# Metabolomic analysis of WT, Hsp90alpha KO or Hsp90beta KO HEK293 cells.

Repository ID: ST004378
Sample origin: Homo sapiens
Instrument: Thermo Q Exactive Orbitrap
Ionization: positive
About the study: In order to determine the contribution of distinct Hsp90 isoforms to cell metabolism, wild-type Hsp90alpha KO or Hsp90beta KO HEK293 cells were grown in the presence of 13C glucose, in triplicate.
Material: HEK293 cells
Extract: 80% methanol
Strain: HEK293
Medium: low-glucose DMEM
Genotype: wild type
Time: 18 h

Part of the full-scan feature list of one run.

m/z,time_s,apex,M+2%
264.054,388,2.2e5,-
556.173,388,1.8e5,-
289.103,388,1.7e5,-
286.086,388,1.3e5,-
540.195,388,1.2e5,-
103.054,388,1.1e5,-
251.076,388,1.1e5,-
353.146,388,9.9e4,-
429.132,388,6.9e4,-
142.948,388,6.3e4,-
204.042,388,6.3e4,-
584.171,388,6.0e4,-
107.049,388,6.0e4,-
77.038,388,5.0e4,-
482.088,388,4.8e4,-
400.084,388,4.3e4,-
172.075,388,4.0e4,-
261.121,388,3.8e4,-
192.069,388,3.5e4,-
699.269,388,3.2e4,-
727.255,388,3.1e4,-
743.225,388,2.9e4,-
705.274,388,2.8e4,-
79.054,388,2.8e4,-
140.107,388,2.7e4,-
146.154,388,2.5e4,-
105.074,388,2.5e4,-
534.191,389,3.4e5,8
397.111,389,3.1e5,-
131.049,389,2.9e5,-
578.154,389,1.6e5,-
144.081,389,1.5e5,-
118.065,389,1.4e5,-
394.161,389,8.8e4,-
250.051,389,8.2e4,-
413.155,389,6.8e4,-
91.054,389,6.8e4,-
245.059,389,6.6e4,-
226.024,389,6.5e4,-
562.175,389,6.1e4,-
331.165,389,6.0e4,-
156.077,389,5.7e4,-
193.094,389,4.9e4,-
155.774,389,3.9e4,-
285.052,389,3.5e4,-
145.084,389,3.1e4,-
104.061,389,3.0e4,-
683.291,389,2.6e4,-
391.094,390,3.0e5,-
167.083,390,2.6e5,-
432.120,390,7.6e4,-
203.103,390,5.2e4,-
416.143,390,4.9e4,-
181.014,390,4.0e4,-
133.097,390,3.1e4,-
159.076,390,2.6e4,-
150.091,390,2.6e4,-
268.008,391,9.6e4,-
208.116,391,9.4e4,-
370.115,391,8.1e4,-
76.076,391,6.1e4,-
137.770,391,4.6e4,-
421.137,391,4.1e4,-
166.106,391,4.1e4,-
245.149,391,3.9e4,-
148.076,391,3.7e4,-
172.107,391,3.6e4,-
146.081,391,3.5e4,-
270.005,391,3.3e4,-
370.154,391,2.8e4,-
749.237,391,2.7e4,-
148.097,393,2.1e5,-
281.085,393,9.2e4,-
237.087,393,7.2e4,-
225.084,393,6.7e4,-
164.071,393,5.1e4,-
458.210,393,4.9e4,-
236.073,393,3.9e4,-
166.063,393,3.5e4,-
500.206,394,1.4e5,-
295.027,394,1.1e5,-
272.462,394,3.8e4,-
181.163,394,2.7e4,-
259.103,395,6.5e4,-
382.158,395,5.3e4,-
522.188,395,5.2e4,-
160.097,395,5.2e4,-
111.725,395,4.2e4,-
158.608,395,4.0e4,-
376.154,396,2.6e5,-
484.229,396,1.1e5,-
544.170,396,8.0e4,-
395.149,396,7.0e4,-
515.218,396,6.0e4,-
506.210,396,5.9e4,-
226.048,396,3.6e4,-
204.131,397,3.5e5,-
357.109,397,1.5e5,-
146.980,397,1.3e5,-
132.083,397,8.2e4,-
